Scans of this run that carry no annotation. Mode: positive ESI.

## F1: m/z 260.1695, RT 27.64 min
130.068	21
158.976	15
159.068	100
160.074	16
162.054	25
172.075	66
186.091	42
256.312	33
257.301	18
260.167	22

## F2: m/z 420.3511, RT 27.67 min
116.076	63
193.068	54
207.012	54
222.915	54
339.856	68
350.853	73
358.255	61
371.238	100
399.092	59
418.251	59

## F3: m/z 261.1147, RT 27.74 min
120.049	18
133.045	18
136.931	17
159.068	100
172.082	24
186.092	22
188.985	22
200.935	29
216.942	20
218.935	24

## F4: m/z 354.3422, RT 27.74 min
144.949	10
185.076	9
189.093	10
190.111	9
219.063	9
227.057	11
336.330	15
336.400	9
337.325	10
354.339	100

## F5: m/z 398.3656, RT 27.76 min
166.923	37
229.096	36
282.237	34
286.879	56
295.112	34
336.324	100
337.337	43
379.323	52
394.229	36
398.360	76

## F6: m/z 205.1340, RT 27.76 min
132.966	42
138.966	45
142.062	33
146.074	32
148.114	36
150.976	45
160.969	100
163.030	37
165.971	35
188.022	34

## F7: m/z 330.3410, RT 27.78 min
118.997	14
149.072	20
185.033	15
226.908	14
244.118	14
249.177	15
266.285	16
286.321	22
312.329	72
330.339	100

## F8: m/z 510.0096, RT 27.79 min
182.086	55
197.011	60
250.188	71
279.158	100
313.307	55
371.172	57
425.182	58
507.261	61
508.380	57
508.400	63

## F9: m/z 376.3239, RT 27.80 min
144.048	16
184.084	16
266.915	16
295.013	15
312.330	20
344.871	15
346.279	16
355.270	20
374.362	81
376.319	100

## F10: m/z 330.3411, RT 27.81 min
113.005	24
143.083	31
180.087	24
190.038	24
227.884	40
268.298	28
286.312	31
312.328	100
313.333	31
314.335	36

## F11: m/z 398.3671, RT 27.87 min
122.062	13
133.097	16
277.044	13
281.253	16
322.321	15
336.328	100
375.379	15
379.313	31
396.348	35
398.364	51

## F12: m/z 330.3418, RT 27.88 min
135.115	4
211.155	5
227.879	4
246.898	4
255.113	4
268.301	5
286.310	9
312.327	57
313.329	13
330.338	100

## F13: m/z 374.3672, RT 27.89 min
137.096	8
146.127	8
205.929	8
232.969	9
268.299	9
312.187	8
312.328	100
313.335	27
356.353	27
374.366	37

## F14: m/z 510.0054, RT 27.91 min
153.117	61
181.081	48
221.123	66
269.876	56
286.203	53
360.841	53
443.188	49
447.792	50
506.795	50
508.401	100

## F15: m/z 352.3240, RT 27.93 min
149.099	48
159.124	32
170.064	30
189.088	30
194.912	33
207.143	30
238.230	30
248.103	30
296.296	60
336.328	100

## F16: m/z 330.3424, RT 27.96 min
122.071	8
192.085	8
225.075	7
237.727	8
245.883	8
269.306	10
286.314	19
287.323	9
312.326	100
313.328	27

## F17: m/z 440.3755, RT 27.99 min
121.062	21
132.123	32
186.922	21
204.147	26
267.132	21
344.847	23
380.359	100
381.390	36
432.697	24
437.233	23

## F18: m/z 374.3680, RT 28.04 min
132.106	3
146.118	5
150.116	5
173.132	3
268.300	4
312.326	100
313.329	16
356.352	7
357.362	5
374.363	35

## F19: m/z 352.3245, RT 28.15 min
123.075	50
155.037	65
173.125	56
193.131	56
232.941	53
261.923	49
264.264	73
294.945	49
296.290	100
304.209	49

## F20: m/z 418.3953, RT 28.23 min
132.103	14
146.119	11
268.300	9
312.327	62
313.328	17
356.354	100
357.284	3
357.354	31
358.359	11
400.381	5

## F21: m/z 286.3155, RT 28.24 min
133.100	16
165.129	17
167.118	18
167.918	19
187.146	16
249.165	16
267.753	18
268.299	100
269.301	45
286.316	27

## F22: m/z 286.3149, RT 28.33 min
114.918	9
147.118	14
158.970	8
162.944	8
174.903	9
197.072	9
237.883	12
268.297	100
269.306	19
270.311	11

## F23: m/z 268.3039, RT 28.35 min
131.010	9
158.060	8
159.069	100
160.066	8
172.074	25
185.910	9
197.877	9
198.093	15
211.112	8
268.306	9

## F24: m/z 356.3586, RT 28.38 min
147.061	20
164.040	18
184.075	18
206.977	19
226.219	19
270.925	21
296.298	19
312.048	19
312.325	38
338.340	100

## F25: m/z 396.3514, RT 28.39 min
125.003	29
191.105	34
272.056	29
338.347	100
339.350	37
359.215	27
379.317	33
382.361	33
393.207	30
396.346	46

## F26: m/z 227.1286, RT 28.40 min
128.009	43
132.940	50
138.966	42
145.923	40
156.978	79
158.976	44
180.058	45
181.898	43
190.995	100
200.000	47

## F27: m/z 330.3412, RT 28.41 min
121.027	18
140.057	18
141.024	18
151.079	17
185.046	20
215.926	20
228.937	25
268.301	100
269.304	49
311.915	17

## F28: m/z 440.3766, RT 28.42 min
132.107	16
159.031	16
167.072	16
195.093	16
216.926	16
295.095	16
297.810	17
338.346	30
382.368	47
440.373	100

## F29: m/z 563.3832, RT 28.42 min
174.115	9
226.955	9
288.928	14
291.126	10
324.983	10
337.149	10
414.848	10
431.235	10
447.897	9
563.379	100

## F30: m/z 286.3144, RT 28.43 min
147.928	33
153.866	34
159.071	39
166.033	36
172.090	34
185.030	33
221.049	34
224.923	34
230.997	35
268.301	100

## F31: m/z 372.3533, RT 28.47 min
116.110	23
124.990	23
127.039	33
129.091	74
130.093	26
163.071	24
263.205	24
270.280	53
312.328	100
313.326	41

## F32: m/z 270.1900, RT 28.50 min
130.066	8
159.068	100
160.069	8
161.074	7
172.077	12
176.902	7
184.073	10
198.092	9
199.097	7
203.947	7

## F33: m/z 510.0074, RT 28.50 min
235.126	82
310.161	56
312.948	64
316.921	56
321.197	61
370.881	56
371.169	56
432.826	67
507.321	100
508.327	77

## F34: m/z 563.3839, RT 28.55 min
147.117	48
160.038	50
180.971	58
233.068	59
240.920	60
241.976	50
354.437	48
378.342	100
404.905	48
561.333	65

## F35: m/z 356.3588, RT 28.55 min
175.118	1
193.128	1
294.316	2
312.329	6
313.326	2
338.343	35
339.299	1
339.345	5
340.348	1
356.354	100

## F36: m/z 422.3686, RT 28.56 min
148.136	100
149.145	92
174.093	85
200.929	92
222.912	92
234.905	81
246.179	89
375.210	84
389.733	85
391.069	84

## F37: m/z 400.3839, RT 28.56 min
132.102	10
150.135	6
294.324	9
338.341	100
339.341	32
340.349	15
379.313	7
382.367	12
383.369	8
400.379	83

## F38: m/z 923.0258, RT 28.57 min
68.991	10
282.064	12
341.930	10
453.959	16
565.964	12
677.977	29
688.635	12
789.989	49
851.021	11
923.014	100

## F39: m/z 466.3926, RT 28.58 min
136.081	13
181.027	13
193.091	14
228.098	12
271.154	15
292.018	12
312.891	14
328.123	13
339.229	15
466.386	100

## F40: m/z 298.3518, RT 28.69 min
121.952	29
137.092	42
156.949	30
158.194	46
159.204	52
186.225	48
209.085	33
216.118	33
288.194	34
298.349	100

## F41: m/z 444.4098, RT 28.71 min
132.100	11
146.116	8
308.856	10
338.341	100
339.350	17
378.339	9
382.369	98
383.373	22
426.394	9
444.405	94

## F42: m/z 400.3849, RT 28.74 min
132.104	3
146.118	3
150.112	3
294.315	2
320.336	2
338.343	100
339.346	28
340.350	4
382.367	10
383.368	2

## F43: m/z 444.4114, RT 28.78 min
132.104	10
146.115	9
194.134	5
338.340	6
339.346	5
356.361	8
382.369	100
383.372	29
384.378	5
444.407	43

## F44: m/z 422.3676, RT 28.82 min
172.996	63
174.054	75
191.072	66
254.148	65
255.151	66
295.193	100
351.139	66
358.239	66
419.237	73
419.280	80

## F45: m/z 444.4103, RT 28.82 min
132.104	12
133.103	3
146.117	8
303.051	4
321.333	4
338.345	4
380.916	4
382.369	100
383.374	19
384.379	4

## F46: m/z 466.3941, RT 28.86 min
132.837	89
153.055	85
223.072	83
250.123	83
271.901	85
275.131	100
277.143	85
304.920	86
320.866	89
391.198	89

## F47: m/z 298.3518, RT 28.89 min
140.918	18
149.028	17
151.028	20
156.175	30
158.191	87
159.199	26
159.952	21
186.223	100
260.919	18
271.079	19

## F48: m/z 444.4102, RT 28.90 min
132.101	27
149.026	10
220.177	11
324.327	41
338.338	21
380.279	10
382.369	100
383.367	36
384.378	13
431.160	11

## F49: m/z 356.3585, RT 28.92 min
131.082	27
134.038	19
160.131	19
205.045	19
243.097	20
290.857	24
294.313	27
312.328	79
338.342	100
339.344	28

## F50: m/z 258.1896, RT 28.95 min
122.115	66
144.000	56
152.139	58
172.076	96
190.979	66
216.932	59
230.848	62
234.938	63
256.270	92
256.303	100

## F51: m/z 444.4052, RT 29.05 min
145.050	19
146.979	17
216.057	25
233.191	18
324.324	47
372.878	24
374.128	18
382.369	17
429.197	17
444.405	100

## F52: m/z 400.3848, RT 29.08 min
129.990	10
135.120	15
235.109	11
283.265	100
284.265	14
331.225	12
338.343	90
339.346	11
382.363	16
400.382	40

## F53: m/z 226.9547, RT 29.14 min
115.054	51
149.093	54
156.982	100
158.971	53
163.940	92
166.964	89
174.083	57
225.044	57
225.151	97
225.197	77

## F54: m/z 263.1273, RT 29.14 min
132.104	58
157.096	51
166.045	58
179.085	49
185.134	68
203.097	56
221.226	54
223.135	63
261.145	100
263.129	82

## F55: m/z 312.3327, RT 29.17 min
127.097	30
140.915	36
141.956	30
149.058	28
170.926	28
172.894	31
201.085	69
220.089	32
227.091	29
312.334	100

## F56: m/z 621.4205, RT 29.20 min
135.002	28
179.074	30
221.084	34
231.096	31
265.017	27
265.160	34
299.070	30
370.345	31
475.229	41
621.417	100

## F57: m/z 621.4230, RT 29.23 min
121.121	28
149.149	28
238.942	27
263.123	34
354.819	26
362.289	31
401.387	27
443.254	30
534.279	26
621.419	100

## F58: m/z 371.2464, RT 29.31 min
127.037	10
148.980	10
268.264	100
269.264	34
276.300	10
301.210	11
327.065	10
332.191	10
345.209	18
367.342	10

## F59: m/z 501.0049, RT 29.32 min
171.144	50
184.076	74
193.090	43
226.961	56
354.299	47
361.276	100
361.321	52
383.821	43
406.839	87
410.220	43

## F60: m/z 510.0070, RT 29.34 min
241.026	94
276.184	78
280.197	87
298.058	87
337.226	81
380.230	79
460.179	82
471.155	100
506.262	90
507.318	82

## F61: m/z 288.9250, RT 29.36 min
121.106	49
158.975	62
161.039	46
171.014	46
186.054	49
201.082	49
247.133	100
285.332	79
286.178	90
287.314	53

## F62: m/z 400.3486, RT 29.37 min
123.116	14
144.102	100
163.107	24
186.127	15
239.237	33
338.354	15
341.273	43
342.276	19
397.323	34
400.343	29

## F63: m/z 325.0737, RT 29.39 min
128.053	45
135.053	40
172.043	76
202.061	31
210.179	33
280.905	30
287.931	29
321.179	33
323.296	26
325.070	100

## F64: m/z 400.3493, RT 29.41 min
129.079	26
144.102	100
145.103	25
163.112	25
175.106	19
211.001	22
264.274	26
283.259	28
324.857	23
341.272	48

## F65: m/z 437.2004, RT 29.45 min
164.920	39
208.137	45
263.205	39
278.917	45
305.180	44
308.193	38
372.242	46
386.873	40
433.256	43
437.198	100

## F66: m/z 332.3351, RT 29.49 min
123.097	73
141.090	64
152.063	66
173.138	58
197.039	58
240.269	88
241.844	59
249.240	56
329.201	63
332.332	100

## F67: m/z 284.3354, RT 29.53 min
103.133	31
117.049	30
118.918	31
139.006	28
153.014	31
156.089	35
183.015	40
183.072	46
187.919	31
284.335	100

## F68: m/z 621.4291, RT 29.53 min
158.999	55
185.144	58
225.111	49
283.013	51
361.279	55
437.192	100
443.058	57
451.772	63
461.272	58
619.296	54

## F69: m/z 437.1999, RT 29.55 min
164.007	68
179.008	82
244.081	72
279.184	68
282.853	77
297.240	89
303.130	100
313.877	66
375.252	70
435.237	67

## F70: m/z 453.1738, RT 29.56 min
125.988	49
174.078	88
175.108	53
189.151	46
224.904	48
286.202	100
299.132	48
307.162	49
383.050	48
389.227	48

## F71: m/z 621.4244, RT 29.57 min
138.060	10
144.957	7
184.155	9
283.016	11
304.105	8
367.844	9
424.317	8
437.193	18
438.220	8
621.420	100

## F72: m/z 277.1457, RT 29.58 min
158.986	56
184.087	62
192.941	63
213.925	73
240.071	72
252.914	54
273.171	67
274.184	61
275.162	100
277.142	78

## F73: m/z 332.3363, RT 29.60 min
119.086	18
145.019	16
145.052	16
183.068	25
197.078	18
230.885	15
240.271	100
241.272	22
280.913	16
332.334	24

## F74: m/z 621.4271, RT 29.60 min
155.112	10
264.277	10
283.020	13
320.151	11
421.227	9
437.188	32
438.190	9
455.211	9
455.334	11
621.420	100

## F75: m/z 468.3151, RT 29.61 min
125.003	10
135.014	10
175.111	11
184.074	100
185.075	13
241.009	9
335.185	36
337.184	16
350.879	10
379.211	9

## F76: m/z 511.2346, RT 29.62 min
151.116	18
159.104	17
183.069	38
201.081	34
219.095	26
220.103	19
237.107	30
351.267	21
363.197	19
511.231	100

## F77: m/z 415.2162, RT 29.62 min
119.085	100
120.093	25
135.074	32
141.070	13
152.056	13
201.078	29
205.078	13
219.181	14
297.276	25
349.216	13

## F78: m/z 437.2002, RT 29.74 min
219.889	4
254.098	4
288.111	4
298.332	4
303.120	10
321.130	5
357.048	6
367.337	5
435.257	5
437.194	100

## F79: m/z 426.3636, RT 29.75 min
121.102	43
129.076	33
133.067	40
144.099	100
158.974	40
183.069	57
220.935	32
265.256	63
269.190	41
309.281	51

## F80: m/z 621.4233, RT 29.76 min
150.137	10
226.034	10
283.015	15
341.306	13
437.192	56
438.195	13
439.196	10
463.260	10
619.399	11
621.422	100

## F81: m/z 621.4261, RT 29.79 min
145.048	19
185.082	20
207.141	20
211.096	18
238.144	21
283.016	32
358.270	22
366.945	19
415.286	19
437.195	100

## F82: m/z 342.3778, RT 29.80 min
135.007	32
156.175	39
174.184	100
180.093	32
202.226	43
219.091	36
230.249	85
231.250	35
283.260	38
286.308	36

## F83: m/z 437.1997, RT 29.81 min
147.066	4
185.133	4
200.842	4
208.169	4
229.081	4
251.091	5
303.120	14
352.968	4
402.189	4
437.195	100

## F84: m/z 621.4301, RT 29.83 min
133.090	24
148.963	26
341.311	33
351.897	25
437.194	100
438.202	37
439.215	37
502.967	24
513.424	25
619.417	28

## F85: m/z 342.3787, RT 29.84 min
141.097	14
150.057	13
156.177	24
174.184	62
203.976	13
212.234	19
230.250	52
269.840	13
324.361	21
342.375	100

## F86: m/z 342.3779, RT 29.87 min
124.016	14
174.188	25
184.074	18
212.235	20
230.247	33
231.251	28
249.815	13
283.260	13
284.266	17
342.373	100

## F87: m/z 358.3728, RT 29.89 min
134.949	3
147.124	3
292.899	3
296.328	4
314.166	3
314.341	4
324.363	5
340.359	32
341.359	8
358.369	100

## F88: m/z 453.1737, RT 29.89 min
122.029	29
180.955	27
215.254	24
230.141	36
249.108	26
286.167	23
286.202	100
319.201	26
323.232	33
342.262	88

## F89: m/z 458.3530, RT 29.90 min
172.137	11
174.072	14
174.805	9
230.139	78
231.137	11
231.187	8
286.202	100
287.204	23
342.265	81
343.274	24

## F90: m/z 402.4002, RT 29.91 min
129.087	6
146.117	8
171.038	6
171.133	6
270.282	51
271.281	10
296.338	7
340.358	100
341.362	40
384.387	16

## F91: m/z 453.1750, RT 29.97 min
137.064	22
172.131	23
174.083	23
228.209	21
230.139	68
286.204	91
294.173	23
326.917	22
342.267	100
342.316	21

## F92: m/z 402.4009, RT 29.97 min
146.118	4
157.122	4
270.279	9
296.331	4
340.357	100
341.361	19
342.360	5
384.384	10
385.387	4
402.396	36

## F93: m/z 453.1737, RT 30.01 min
88.861	48
135.081	35
137.067	33
240.923	34
286.209	100
306.144	37
311.256	36
342.269	54
433.388	34
451.261	34

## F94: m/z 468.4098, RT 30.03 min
128.140	12
166.882	12
169.986	12
184.075	100
185.071	32
200.946	12
225.132	17
285.241	19
409.177	13
468.405	99

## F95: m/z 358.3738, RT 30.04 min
136.088	2
201.081	4
296.331	6
314.025	3
314.344	9
315.345	4
340.359	38
341.359	6
342.371	4
358.369	100

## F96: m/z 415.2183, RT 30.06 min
119.086	100
120.090	26
134.077	20
135.080	31
151.077	22
162.946	23
203.012	16
286.129	17
348.874	15
406.358	15

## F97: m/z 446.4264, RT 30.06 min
146.121	12
169.088	10
195.005	9
264.274	9
268.926	9
285.239	9
384.383	100
385.387	46
387.188	10
446.422	54

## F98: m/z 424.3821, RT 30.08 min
135.122	10
199.099	11
211.202	11
220.935	17
233.919	10
235.125	15
285.246	57
286.252	19
395.691	11
424.378	100

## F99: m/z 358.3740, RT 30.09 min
125.119	15
245.079	14
275.886	15
280.729	16
296.332	17
314.347	29
315.335	16
324.223	14
340.357	100
341.360	14

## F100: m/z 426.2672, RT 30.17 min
137.059	32
158.966	35
240.919	39
245.126	28
254.252	37
285.244	100
286.243	48
296.178	28
322.149	27
424.374	43

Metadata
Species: Homo sapiens
Acquired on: maXis
Preparation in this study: Sputum collected in liquid nitrogen dewar; extracted with ethyl acetate and methanol; 1 hour HPLC run on maXis QTOF.
Material: sputum
Clinical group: cystic fibrosis
Method: maXis, HPLC 1 hour
Project: HPLC CF Sputa Ex v St May 2014 maxis
MassIVE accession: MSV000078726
